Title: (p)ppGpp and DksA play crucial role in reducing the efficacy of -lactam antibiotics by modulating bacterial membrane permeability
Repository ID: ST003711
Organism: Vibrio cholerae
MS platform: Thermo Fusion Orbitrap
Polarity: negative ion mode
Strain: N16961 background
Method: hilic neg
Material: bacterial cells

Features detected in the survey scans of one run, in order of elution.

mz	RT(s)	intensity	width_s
156.0665	859	4.6e3	111
135.8946	861	5.6e3	94
272.9697	865	5.4e3	76
492.8553	866	4.9e3	18
466.8129	868	1.5e4	728
112.8969	868	4.7e3	157
412.9574	870	7.2e3	99
156.0050	870	4.8e3	27
387.2755	872	5.0e3	99
435.2697	875	5.1e3	97
129.0192	877	5.2e3	108
227.1654	877	4.6e3	56
75.0086	879	4.4e4	259
115.0399	879	3.9e4	7
662.7672	879	5.4e3	167
105.0192	880	2.8e4	193
84.0089	880	2.3e4	347
116.9723	882	4.8e4	11
134.0471	882	3.4e4	18
172.1059	882	6.0e3	269
169.0618	886	5.5e3	147
492.8554	886	5.3e3	48
123.0086	888	6.5e3	115
506.7481	889	4.9e3	18
428.8568	889	4.6e3	30
129.0304	891	5.5e3	145
211.1340	891	5.1e3	131
250.9817	891	4.7e3	49
286.8901	895	2.2e4	715
352.9193	895	4.8e3	184
272.8381	896	5.0e3	14
174.9924	900	4.0e4	535
173.1182	900	6.5e3	97
522.7794	900	5.2e3	41
83.0249	902	3.6e4	32
129.0556	903	4.2e4	42
100.0038	903	1.2e4	345
134.9444	903	6.3e3	49
438.8679	903	4.8e3	39
386.8649	905	9.9e3	425
238.8011	907	6.2e3	211
686.8116	907	4.7e3	62
558.8922	909	5.4e3	30
240.7982	909	5.2e3	78
218.0065	911	1.0e4	232
221.0667	912	5.6e3	81
590.8138	912	5.0e3	41
129.0556	914	4.8e4	51
143.0712	914	4.5e4	55
157.0869	914	4.4e4	620
134.8945	914	3.1e4	171
408.9116	914	1.4e4	622
155.0713	914	6.4e3	108
474.2216	914	5.0e3	32
135.0310	914	4.8e3	37
145.0505	916	6.6e3	65
514.8185	918	5.2e3	81
177.0920	918	4.7e3	69
115.0399	919	4.4e4	34
384.8672	919	1.8e4	664
88.0038	919	7.1e3	140
134.0471	921	3.5e4	28
140.9860	921	1.1e4	32
126.0191	925	5.4e3	32
171.8742	926	7.7e3	34
202.0288	926	5.1e3	260
299.0025	928	6.6e3	216
238.8011	932	4.9e3	18
134.0471	934	3.6e4	57
180.8400	934	7.3e3	99
270.2158	935	5.8e3	101
105.0192	937	2.7e4	32
378.9045	937	5.8e3	170
490.7741	937	5.1e3	11
83.0249	939	3.9e4	112
312.9327	939	6.9e3	48
171.0661	941	8.0e3	50
134.9444	942	5.6e3	30
336.8880	942	4.9e3	57
296.9189	946	4.7e3	96
213.1497	948	6.6e3	87
410.9100	948	5.7e3	37
306.8534	948	5.1e3	90
115.0399	949	4.7e4	28
158.9117	949	1.7e4	477
314.9803	951	1.2e4	423
143.0210	951	5.6e3	127
248.8687	951	5.0e3	60
98.0246	958	4.0e4	282
588.8346	958	7.1e3	152
99.0450	958	5.0e3	83
318.8644	958	4.9e3	41
115.0399	960	4.5e4	16
143.0712	960	3.9e4	51
288.8875	960	1.1e4	570
202.0263	962	9.0e3	217
522.7795	962	4.9e3	25
428.8568	964	5.4e3	71
532.8420	965	4.7e3	30
127.0011	967	3.5e4	103
566.7695	967	6.2e3	184
116.0432	967	4.7e3	46
99.0450	969	5.2e3	205
254.8907	971	5.4e3	60
191.1078	972	5.8e3	37
113.0242	974	1.1e4	230
132.0301	976	5.7e3	203
111.0086	976	5.4e3	120
135.0310	976	5.4e3	74
134.9444	980	7.3e3	16
129.0556	981	4.2e4	44
530.7927	981	4.9e3	27
410.8262	981	4.7e3	27
236.9713	983	5.8e3	299
141.0920	985	4.8e3	67
352.2132	985	4.7e3	53
98.0246	987	3.7e4	19
129.0192	987	5.5e3	62
486.8900	987	5.1e3	71
238.8011	987	4.7e3	44
215.0099	988	6.5e3	73
624.7462	990	7.0e3	58
544.7225	990	5.0e3	42
163.0763	990	4.7e3	96
134.0471	994	3.4e4	19
113.0606	994	7.1e3	44
141.0304	994	5.3e3	161
330.8797	1003	5.3e3	85
134.0471	1008	3.7e4	19
132.0202	1010	5.5e3	21
115.0399	1011	4.7e4	32
143.0712	1011	4.5e4	21
192.9586	1011	1.4e4	419
134.0358	1011	4.7e3	27
348.7863	1013	4.7e3	249
98.0246	1015	3.4e4	19
131.0712	1015	1.3e4	514
187.0098	1015	7.0e3	226
111.0450	1015	5.1e3	162
360.9324	1015	5.1e3	92
322.7442	1015	4.7e3	71
202.9874	1017	1.3e4	535
394.8784	1017	9.1e3	168
506.7480	1017	5.0e3	115
215.0328	1018	4.9e3	139
180.0877	1020	6.8e3	35
604.7827	1024	5.0e3	23
115.0399	1026	4.6e4	12
129.0556	1026	4.3e4	34
134.0471	1027	3.6e4	11
444.8232	1027	5.3e3	152
270.2158	1027	5.2e3	58
352.9451	1029	1.0e4	81
406.9495	1029	4.7e3	148
112.0515	1031	4.7e3	23
134.9444	1033	6.4e3	34
662.7673	1033	5.8e3	65
622.7498	1033	4.7e3	11
136.9226	1034	5.7e3	21
157.0520	1034	5.5e3	53
103.0035	1036	8.0e3	132
112.9991	1036	7.2e3	168
380.8895	1038	4.6e3	42
134.0471	1040	3.8e4	21
143.0712	1041	4.5e4	79
127.0011	1041	3.7e4	77
103.0399	1041	8.3e3	134
240.7982	1041	4.9e3	134
199.0976	1043	5.4e3	27
115.0399	1045	4.4e4	12
117.0192	1047	1.8e4	398
223.0824	1049	7.9e3	19
211.1340	1049	5.6e3	118
98.0246	1052	4.0e4	72
436.7527	1052	5.6e3	74
181.0717	1052	5.3e3	18
372.8313	1052	4.7e3	104
129.0555	1054	4.5e4	23
116.0351	1054	1.6e4	462
85.0042	1054	1.1e4	185
137.0243	1056	9.2e3	306
158.0821	1056	6.9e3	61
132.9818	1057	1.1e4	189
199.1340	1059	1.1e4	262
132.0202	1063	5.8e3	62
72.9929	1068	1.8e4	217
120.9276	1068	5.3e3	249
203.0230	1069	8.9e3	331
169.0869	1071	6.5e3	53
194.9556	1071	5.7e3	405
143.9784	1071	5.3e3	39
418.7241	1073	4.7e3	90
115.0399	1075	4.4e4	11
291.0275	1075	8.6e3	65
362.8201	1076	1.1e4	193
360.9324	1076	6.0e3	81
221.0667	1078	6.1e3	46
176.9810	1080	6.2e3	84
129.0556	1082	4.6e4	62
114.0195	1082	1.7e4	444
